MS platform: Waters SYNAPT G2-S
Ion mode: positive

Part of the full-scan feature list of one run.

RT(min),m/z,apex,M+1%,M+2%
1.30,188.948,9.2e1,-,-
1.30,211.916,8.3e1,-,-
1.32,282.051,2.1e2,-,-
1.32,391.283,1.4e2,-,-
1.32,229.236,1.2e2,-,-
1.34,270.881,1.3e2,-,-
1.34,157.083,9.0e1,-,-
1.34,176.987,8.9e1,-,-
1.34,199.929,8.6e1,-,-
1.34,430.244,8.1e1,-,-
1.37,209.980,1.7e2,-,-
1.37,111.023,1.5e2,-,-
1.37,220.935,1.4e2,-,-
1.37,120.023,1.4e2,-,-
1.37,185.005,1.4e2,-,-
1.37,186.921,1.4e2,-,-
1.37,224.928,1.2e2,-,-
1.37,167.019,1.2e2,-,-
1.37,318.864,9.7e1,-,-
1.37,256.888,8.3e1,-,-
1.38,136.953,1.4e2,-,-
1.38,136.922,1.4e2,-,-
1.38,273.879,1.0e2,-,-
1.38,278.903,9.4e1,-,-
1.40,194.954,3.5e2,-,-
1.40,236.947,1.2e2,-,-
1.40,256.883,1.1e2,-,-
1.40,254.921,1.1e2,-,-
1.40,122.973,9.6e1,-,-
1.40,264.894,9.5e1,-,-
1.40,309.203,8.2e1,-,-
1.40,259.893,7.9e1,-,-
1.42,223.063,2.0e2,-,-
1.42,134.061,1.1e2,-,-
1.42,277.076,8.8e1,-,-
1.42,185.894,8.7e1,-,-
1.43,186.895,1.3e2,-,-
1.43,213.887,1.2e2,-,-
1.43,128.951,1.1e2,-,-
1.43,213.161,1.0e2,-,-
1.43,177.956,9.9e1,-,-
1.43,257.877,9.7e1,-,-
1.43,236.878,8.8e1,-,-
1.45,194.907,1.7e2,-,-
1.45,157.045,1.6e2,-,-
1.45,270.919,1.3e2,-,-
1.45,212.937,1.2e2,-,-
1.45,117.946,1.1e2,-,-
1.45,192.979,9.6e1,-,-
1.45,141.071,9.5e1,-,-
1.45,152.930,8.4e1,-,-
1.47,280.871,2.1e2,-,-
1.47,248.967,1.9e2,-,-
1.47,191.917,1.7e2,-,-
1.47,266.135,1.5e2,-,-
1.47,190.992,1.4e2,-,-
1.47,272.929,1.4e2,-,-
1.47,235.168,1.2e2,-,-
1.48,212.964,2.6e2,-,-
1.48,198.958,2.2e2,-,-
1.48,269.915,1.4e2,-,-
1.48,300.870,1.2e2,-,-
1.48,120.011,1.1e2,-,-
1.48,220.907,1.1e2,-,-
1.48,273.882,1.0e2,-,-
1.48,198.001,8.2e1,-,-
1.48,189.939,8.1e1,-,-
1.51,134.974,2.0e2,-,-
1.51,114.970,1.5e2,-,-
1.51,183.094,1.1e2,-,-
1.51,115.963,1.1e2,-,-
1.51,150.968,9.5e1,-,-
1.53,200.950,2.2e2,-,-
1.53,200.972,1.2e2,-,-
1.53,212.947,1.1e2,-,-
1.53,190.873,9.8e1,-,-
1.53,108.958,9.5e1,-,-
1.53,180.909,8.1e1,-,-
1.53,136.923,8.0e1,-,-
1.55,264.874,2.3e2,-,-
1.55,174.901,2.0e2,-,-
1.55,256.895,1.3e2,-,-
1.55,198.917,1.3e2,-,-
1.55,194.940,1.2e2,-,-
1.55,183.937,1.0e2,-,-
1.55,258.949,1.0e2,-,-
1.56,192.940,2.4e2,-,-
1.56,282.222,1.1e2,-,-
1.56,175.952,1.0e2,-,-
1.56,414.269,9.2e1,-,-
1.56,237.946,9.0e1,-,-
1.56,164.930,8.6e1,-,-
1.56,167.928,7.9e1,-,-
1.58,164.969,1.5e2,-,-
1.60,215.934,1.3e2,-,-
1.60,176.969,1.1e2,-,-
1.60,233.074,9.9e1,-,-
1.60,190.935,8.6e1,-,-
1.61,162.969,1.5e2,-,-
1.61,115.964,1.2e2,-,-
